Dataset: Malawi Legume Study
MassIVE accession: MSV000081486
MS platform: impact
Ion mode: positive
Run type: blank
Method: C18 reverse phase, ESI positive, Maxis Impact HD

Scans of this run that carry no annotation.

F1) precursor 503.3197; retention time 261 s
large [above 20% of base peak]:
503.320
small [below 20%]:
429.675,131.059,444.509,186.054,264.001,378.852,278.972,213.055,437.784,485.249,285.053,465.705,481.576,500.400,225.099,488.335,501.113,211.968,417.103,455.000,403.233,117.087,187.073,314.092,401.131,422.032,443.128

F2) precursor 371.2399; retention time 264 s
large [above 20% of base peak]:
371.239
small [below 20%]:
317.004,359.845,187.112,361.001,358.011,306.021,220.014,247.936,268.024,344.266,167.022,314.086,293.143,359.012,173.140,276.963,275.199,157.040,202.979,351.921,125.061,240.934,285.078,326.038,346.938,113.059,203.016

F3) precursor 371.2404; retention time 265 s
large [above 20% of base peak]:
371.239
small [below 20%]:
333.131,212.916,228.976,147.084,268.927,231.128,294.983,369.209,146.030,297.991,132.048,191.042,247.927,368.156,138.103,171.949,190.067,219.976,330.970,343.206,139.000,352.179,197.012,229.916,348.999,307.175,361.130

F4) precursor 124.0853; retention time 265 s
large [above 20% of base peak]:
124.086
small [below 20%]:
105.045,84.042,80.050,99.951

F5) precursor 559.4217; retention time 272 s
large [above 20% of base peak]:
559.430,175.133,117.092,541.420,175.038,138.841,551.401,498.668,215.020,291.212,459.404,233.176,261.067,463.945,234.850,89.056,244.061,303.010,323.038,394.060,176.142,491.529,179.002,374.975,555.903,349.253,549.116,557.158

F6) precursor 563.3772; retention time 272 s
large [above 20% of base peak]:
563.377
small [below 20%]:
560.437,414.972,464.217,486.471,434.960,115.959,292.988,320.928,337.044,385.732,485.847,371.870,398.976,464.016,250.945,253.833,416.017,400.232,433.015,337.108,443.003,479.135,506.780,161.965,345.203,427.119,428.073

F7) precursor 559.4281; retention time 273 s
large [above 20% of base peak]:
541.392,175.128,117.089,233.176,464.024,314.982,371.202
small [below 20%]:
452.898,101.095,424.842,208.068,557.269,175.040,542.406,320.976,389.989,484.062,500.802,211.130,347.008,502.859,161.008,279.975,305.134,335.190,217.093,338.117,483.338

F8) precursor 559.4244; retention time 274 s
large [above 20% of base peak]:
117.090,542.396,541.399,175.135,559.421,543.419,176.135,424.060,121.099,216.034,368.377,409.058
small [below 20%]:
163.109,386.996,521.098,417.469,337.111,469.360,163.145,292.217,314.918,425.276,309.187,233.167,492.469,324.985,134.999,252.067

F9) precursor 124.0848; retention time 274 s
large [above 20% of base peak]:
124.087
small [below 20%]:
80.051

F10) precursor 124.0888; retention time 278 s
large [above 20% of base peak]:
124.088
small [below 20%]:
102.973,84.959

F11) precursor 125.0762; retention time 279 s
large [above 20% of base peak]:
84.959,108.044,120.981
small [below 20%]:
102.967

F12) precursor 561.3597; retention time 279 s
large [above 20% of base peak]:
561.364
small [below 20%]:
349.052,209.032,169.037,462.995,99.987,187.106,235.065,303.903,508.166,428.395,374.968,412.946,282.004,288.925,372.873,534.034,287.130,326.257,330.895,350.273,185.000,423.072,481.715,368.054,464.763,502.780,524.287

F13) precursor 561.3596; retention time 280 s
large [above 20% of base peak]:
561.360
small [below 20%]:
467.105,467.059,210.995,337.107,405.839,233.169,277.161,540.035,318.969,498.603,364.902,372.826,230.065,258.154,428.262,540.729,111.079,164.131,427.284,217.988,345.188,410.869,414.973,223.165,275.950,314.907,361.044

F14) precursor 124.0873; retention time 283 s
large [above 20% of base peak]:
124.087
small [below 20%]:
111.035

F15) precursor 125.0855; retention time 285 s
large [above 20% of base peak]:
84.959,102.978,115.946,111.030,107.061,82.981
small [below 20%]:
116.971

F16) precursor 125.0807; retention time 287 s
large [above 20% of base peak]:
102.972,84.959,84.081,84.948

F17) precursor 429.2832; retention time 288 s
large [above 20% of base peak]:
429.283
small [below 20%]:
407.053,215.025,280.982,380.009,357.239,301.089,333.021,427.316,81.073,181.071,254.964,408.068,99.044,236.893,271.044,387.235,141.001,235.004,286.053,320.891,424.067,283.217,361.977,217.108,427.279,245.106,331.199

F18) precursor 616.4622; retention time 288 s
large [above 20% of base peak]:
245.940,287.947,477.990,616.455,393.969,475.994,243.941,311.942,246.917,290.926,540.009,125.991,558.022,204.973,274.934,455.996,175.132,248.918,309.956,329.962,285.964,331.954,413.971,265.943,269.934,242.924,289.940,333.948

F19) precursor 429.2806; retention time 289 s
large [above 20% of base peak]:
429.283
small [below 20%]:
316.964,140.067,241.062,294.025,139.054,236.959,339.084,427.105,310.933,374.125,277.088,405.003,175.033,177.021,276.948,427.298,273.896,427.255

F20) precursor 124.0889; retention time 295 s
large [above 20% of base peak]:
124.087
small [below 20%]:
84.961,83.977,118.864,83.058,108.960,99.949

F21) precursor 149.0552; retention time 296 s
large [above 20% of base peak]:
105.033
small [below 20%]:
127.005,139.040,108.988,106.036,131.984

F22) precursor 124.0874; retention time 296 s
large [above 20% of base peak]:
124.087
small [below 20%]:
107.055,84.961

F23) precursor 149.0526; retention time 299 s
large [above 20% of base peak]:
105.032
small [below 20%]:
90.977

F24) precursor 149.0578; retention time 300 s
large [above 20% of base peak]:
149.060
small [below 20%]:
105.033,121.031,104.012,105.012,107.930,122.019,144.974

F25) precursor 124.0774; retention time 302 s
large [above 20% of base peak]:
84.046

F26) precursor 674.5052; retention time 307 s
large [above 20% of base peak]:
365.143,674.495,658.482,337.110,657.495,115.078,117.084,204.053
small [below 20%]:
622.028,581.940,175.139,224.993,645.121,89.057,383.140,211.115,319.988,551.758,660.328,366.137,671.203,208.061,540.064,118.096,188.934,349.174,472.909,520.200

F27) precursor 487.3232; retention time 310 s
large [above 20% of base peak]:
487.322
small [below 20%]:
313.280,407.056,105.037,117.101,433.708,144.072,367.266,409.665,387.212,427.000,428.168,139.009,155.032,197.009,209.116,456.857,172.095,188.918,423.892,426.194,173.045,168.021,270.969,315.268,299.236,299.255,373.044

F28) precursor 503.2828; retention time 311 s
large [above 20% of base peak]:
503.281
small [below 20%]:
374.898,216.973,311.141,492.021,410.094,456.950,417.085,206.161,206.919,349.999,485.186,198.119,189.012,239.039,385.997,344.976,204.949,398.879,408.869,457.286,256.092,359.043,383.160,428.217,368.084,195.127,173.136

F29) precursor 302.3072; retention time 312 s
large [above 20% of base peak]:
262.159,259.065,282.241,281.995,284.251,283.202,283.043,284.288,97.985,285.071,227.096,179.002,197.010,202.869,261.969

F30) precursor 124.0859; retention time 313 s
large [above 20% of base peak]:
124.088
small [below 20%]:
83.059

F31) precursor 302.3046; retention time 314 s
large [above 20% of base peak]:
285.070,177.121,254.946,214.974,258.281,256.879,279.027,131.002,147.074,163.109,121.061,159.057,205.053,226.065,215.024,222.000

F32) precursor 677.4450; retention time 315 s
large [above 20% of base peak]:
365.133,677.443,337.103,366.137,338.113
small [below 20%]:
431.708,538.514,657.463,674.496,644.851,585.621,304.986,483.480,196.952,349.945,367.161,435.706,421.240,536.510,237.113,487.278,639.192,192.935,198.014,218.867,391.013,644.162,658.458

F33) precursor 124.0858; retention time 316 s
large [above 20% of base peak]:
124.088
small [below 20%]:
79.950,84.960,83.058,101.974

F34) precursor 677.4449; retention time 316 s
large [above 20% of base peak]:
365.138,677.448,337.104
small [below 20%]:
366.137,338.104,665.761,663.192,577.041,229.061,265.094,339.076,246.923,303.853,519.021,583.473,675.573,585.107,634.060,282.934,508.179,274.093,585.955

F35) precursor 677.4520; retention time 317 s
large [above 20% of base peak]:
365.136,677.444,337.105
small [below 20%]:
365.099,538.517,338.113,184.082,607.241,337.071,539.527,337.044,657.510,249.015,541.927,536.550,537.487,534.944,366.138,571.066,123.951,323.185,538.457,251.124,657.477,659.003,546.047,550.039,573.547

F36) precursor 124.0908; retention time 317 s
large [above 20% of base peak]:
124.087
small [below 20%]:
83.061,78.038,84.958,84.045

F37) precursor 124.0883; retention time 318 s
large [above 20% of base peak]:
124.088
small [below 20%]:
107.058,84.961,102.048,116.068,84.044

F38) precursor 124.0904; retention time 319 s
large [above 20% of base peak]:
124.087
small [below 20%]:
109.026,84.958

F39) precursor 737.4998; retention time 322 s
large [above 20% of base peak]:
737.506
small [below 20%]:
184.074,670.034,720.356,454.549,164.922,380.893,506.856,359.089,365.133,734.070,105.035,507.547,684.524,696.015,363.217,427.255,577.871,721.219,399.090,403.248,599.852,644.936,288.051,694.947,716.957,718.921,204.137

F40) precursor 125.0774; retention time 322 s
large [above 20% of base peak]:
84.057,120.968,108.045,107.023

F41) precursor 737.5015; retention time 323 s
large [above 20% of base peak]:
737.506
small [below 20%]:
247.061,237.091,351.873,279.977,351.179,734.561,735.034,207.082,219.170,646.599,325.193,664.006,226.119,382.859,453.193,733.449,170.985,184.070,709.052,511.728,326.832,421.268,423.192,526.835,560.138,416.222,426.195

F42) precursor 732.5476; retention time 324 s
large [above 20% of base peak]:
732.555,175.133,184.071,715.529,149.146,117.086,615.157,687.067,724.743,220.854,601.005,676.632,197.011,230.976,463.928,337.105,729.842,447.061,688.119,305.131,690.000,476.176,209.090,717.514,447.026
small [below 20%]:
151.116,295.090,321.956

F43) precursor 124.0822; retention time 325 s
large [above 20% of base peak]:
84.044,108.062,99.944

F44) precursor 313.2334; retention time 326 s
large [above 20% of base peak]:
149.059
small [below 20%]:
105.034,313.234,150.060

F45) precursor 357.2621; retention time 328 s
large [above 20% of base peak]:
357.261,163.074
small [below 20%]:
355.284,227.994,145.097,341.274,272.929,300.002,186.081,151.993,355.070,297.761,328.737,347.042,99.982,236.984,323.187,308.913,183.132,80.949,341.171,77.005,340.214,215.970,288.929,310.902,135.079,313.219

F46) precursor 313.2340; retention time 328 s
large [above 20% of base peak]:
149.060
small [below 20%]:
105.031,313.235,150.062

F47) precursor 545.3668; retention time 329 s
large [above 20% of base peak]:
545.368,337.119
small [below 20%]:
542.763,247.094,311.144,380.949,99.986,232.882,454.019,503.295,527.099,136.008,214.962,338.718,465.191,162.114,349.940,362.259,420.166,539.919,258.015,328.950,453.109,504.338,377.027,404.707,446.038,497.739

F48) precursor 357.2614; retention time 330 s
large [above 20% of base peak]:
357.264
small [below 20%]:
355.282,333.046,249.037,237.107,117.074,105.033,76.995,95.046,158.931,220.950,232.944,145.034,95.088,329.127,347.879,192.950,327.185,305.116,163.078,325.105,355.073,124.070,171.077,283.962,144.049,206.038,316.077

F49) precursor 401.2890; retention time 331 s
large [above 20% of base peak]:
401.289
small [below 20%]:
399.308,399.070,105.025,339.098,136.947,200.097,315.140,209.082,312.005,312.203,285.068,311.002,149.063,305.166,348.122,203.073,210.927,367.011,347.005,385.142,229.979,320.917,181.011,314.953,342.127,399.197,138.063

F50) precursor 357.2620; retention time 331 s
large [above 20% of base peak]:
357.262
small [below 20%]:
355.283,192.888,163.018,355.135,126.032,261.006,163.072,254.936,337.223,158.932,212.920,211.167,171.011,188.901,341.244

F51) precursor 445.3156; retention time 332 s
large [above 20% of base peak]:
445.312,443.347
small [below 20%]:
104.046,337.111,381.983,258.996,275.939,400.885,403.100,89.970,97.065,169.012,284.977,201.102,274.988,393.841,425.108,426.742,163.072,397.058,105.123,311.951,317.000,389.939,285.051,243.115,291.145,305.150
